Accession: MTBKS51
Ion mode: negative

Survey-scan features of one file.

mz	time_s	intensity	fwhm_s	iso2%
103.923	391	1.4e1	4	-
205.123	391	9.1e0	4	-
134.991	392	1.9e1	4	-
125.934	392	7.1e0	5	-
447.172	392	5.3e0	5	-
145.934	393	2.1e1	18	-
217.876	393	9.1e0	4	-
123.909	393	8.4e0	5	-
612.090	394	1.1e1	5	-
521.328	394	1.0e1	7	-
563.335	395	1.2e1	4	-
146.944	395	2.1e1	19	-
561.333	395	1.4e1	5	-
604.327	395	1.0e1	4	-
471.195	396	3.6e1	8	-
102.951	396	2.9e1	17	-
789.263	396	1.9e1	5	-
225.125	396	9.3e0	4	-
841.327	396	4.6e0	4	-
176.851	396	7.1e0	5	-
307.852	396	6.1e0	3	-
134.992	397	1.5e1	4	-
438.037	397	7.1e0	3	-
206.974	398	2.9e1	9	-
102.954	398	2.9e1	4	-
744.227	398	9.1e0	5	-
225.116	399	1.5e1	4	-
563.334	399	6.1e0	5	-
235.937	399	8.1e0	9	-
133.016	399	7.1e0	4	-
100.937	400	1.9e1	7	-
839.371	400	8.1e0	4	-
115.925	400	3.7e1	24	-
763.334	400	8.1e0	3	-
583.273	400	7.1e0	4	-
183.020	401	1.3e1	10	-
199.860	401	6.1e0	4	-
134.987	402	1.3e1	5	-
190.928	403	1.1e1	3	-
114.935	403	7.1e0	4	-
102.952	403	3.3e1	46	-
543.324	403	1.6e1	8	-
187.858	403	8.1e0	4	-
134.901	403	5.5e0	5	-
535.081	404	1.4e1	9	-
174.886	404	1.1e1	5	-
118.994	404	1.0e1	6	-
587.348	404	6.1e0	5	-
118.929	404	4.8e0	4	-
103.923	406	1.9e1	14	-
134.897	406	6.1e0	3	-
144.926	407	1.8e1	10	-
619.326	407	1.0e1	4	-
603.337	408	2.8e1	11	-
534.064	408	1.2e1	4	-
662.270	408	1.1e1	4	-
178.982	408	1.2e1	4	-
505.271	408	6.1e0	3	-
199.853	408	5.1e0	4	-
112.987	409	8.1e0	8	-
127.944	409	5.1e0	5	-
102.952	410	3.3e1	46	-
117.933	410	2.1e1	16	-
446.142	410	2.0e1	4	-
162.983	410	1.9e1	7	-
173.871	410	1.2e1	8	-
445.136	410	2.5e1	5	-
235.924	410	1.0e1	4	-
218.874	412	1.3e1	5	-
100.936	413	2.6e1	8	-
270.869	413	5.1e0	3	-
445.148	414	1.9e1	4	-
172.875	414	1.4e1	4	-
114.944	414	9.4e0	5	-
101.932	414	8.5e0	5	-
125.871	414	7.1e0	9	-
183.016	414	1.9e1	4	-
146.943	415	2.0e1	6	-
603.328	415	1.3e1	4	-
262.867	415	1.1e1	4	-
190.930	416	1.5e1	5	-
162.988	416	1.5e1	3	-
199.861	418	6.1e0	3	-
125.935	418	9.3e0	3	-
115.922	419	3.8e1	16	-
101.944	421	9.2e0	4	-
127.935	421	6.1e0	5	-
162.986	422	1.9e1	7	-
103.925	422	1.5e1	13	-
218.880	422	1.3e1	3	-
173.878	424	2.5e1	19	-
127.940	424	6.1e0	7	-
187.857	426	7.1e0	4	-
235.929	426	7.1e0	4	-
146.944	426	2.1e1	4	-
171.937	426	9.1e0	4	-
492.099	426	6.1e0	6	-
145.936	427	2.2e1	23	-
134.990	427	1.4e1	6	-
112.985	428	1.0e1	7	-
119.002	428	7.1e0	4	-
492.129	429	6.1e0	4	-
229.015	429	6.1e0	6	-
125.931	430	1.0e1	6	-
118.996	431	1.0e1	10	-
150.925	431	7.1e0	2	-
174.878	431	1.2e1	4	-
178.983	432	1.2e1	6	-
709.381	432	5.1e0	8	-
187.992	432	7.1e0	5	-
115.923	434	4.0e1	15	-
125.875	434	6.1e0	4	-
183.016	434	1.4e1	3	-
114.943	434	8.1e0	5	-
134.990	435	1.6e1	5	-
146.941	436	2.5e1	15	-
165.907	436	6.1e0	4	-
112.990	436	9.1e0	5	-
173.874	438	1.5e1	4	-
172.865	438	7.2e0	5	-
605.356	438	5.1e0	3	-
162.989	439	1.3e1	6	-
218.872	439	1.3e1	4	-
125.930	439	9.1e0	5	-
114.934	439	8.1e0	9	-
144.924	439	1.9e1	8	-
529.258	439	6.1e0	4	-
187.851	440	7.9e0	4	-
242.183	441	3.6e1	12	-
143.992	441	5.1e0	3	-
183.019	441	1.7e1	4	-
112.982	442	5.7e0	4	-
178.981	442	1.4e1	9	-
126.935	442	5.1e0	7	-
102.952	443	3.3e1	46	-
476.103	443	8.6e0	4	-
145.933	444	2.4e1	10	-
187.977	444	4.6e0	3	-
171.875	444	6.1e0	4	-
162.986	445	1.9e1	9	-
173.876	445	2.0e1	4	-
217.865	445	8.4e0	5	-
103.947	445	5.1e0	6	-
103.924	446	2.4e1	20	-
183.019	447	1.7e1	4	-
165.912	448	7.0e0	4	-
589.363	448	6.4e0	4	-
127.879	448	5.1e0	5	-
172.869	449	8.1e0	4	-
112.987	449	1.0e1	6	-
114.939	450	1.3e1	12	-
174.873	450	1.3e1	6	-
187.858	451	8.1e0	4	-
458.155	451	2.6e1	8	-
135.900	451	6.1e0	6	-
144.922	452	1.9e1	4	-
589.377	452	9.1e0	5	-
187.982	453	7.1e0	6	-
476.098	453	6.1e0	4	-
677.138	453	5.1e0	5	-
162.985	453	1.6e1	4	-
154.938	453	6.2e0	4	-
128.932	454	1.0e1	7	-
134.989	455	1.5e1	22	-
218.878	455	1.0e1	11	-
150.918	455	7.1e0	5	-
112.985	455	6.1e0	4	-
146.943	456	2.7e1	11	-
118.998	456	1.2e1	8	-
173.874	457	1.7e1	10	-
183.018	457	1.4e1	4	-
190.928	457	9.1e0	3	-
112.990	457	8.2e0	5	-
134.897	458	9.3e0	5	-
122.898	458	6.1e0	5	-
178.982	458	1.3e1	11	-
589.346	458	4.6e0	4	-
103.926	459	1.8e1	9	-
135.911	460	7.1e0	3	-
294.840	460	6.1e0	3	-
187.861	460	1.1e1	5	-
217.871	461	1.1e1	5	-
122.894	461	7.1e0	3	-
118.939	462	9.1e0	4	-
183.015	463	1.3e1	3	-
469.786	463	9.3e0	4	-
143.992	463	5.1e0	4	-
102.953	463	3.9e1	20	-
101.944	464	1.5e1	9	-
190.931	465	1.5e1	4	-
112.988	465	9.1e0	10	-
100.936	466	3.4e1	24	-
144.927	466	2.3e1	13	-
173.877	466	1.9e1	5	-
171.933	466	6.5e0	5	-
178.981	467	1.3e1	6	-
127.951	467	4.1e0	5	-
114.939	468	1.3e1	7	-
125.878	469	9.1e0	8	-
457.799	469	7.1e0	5	-
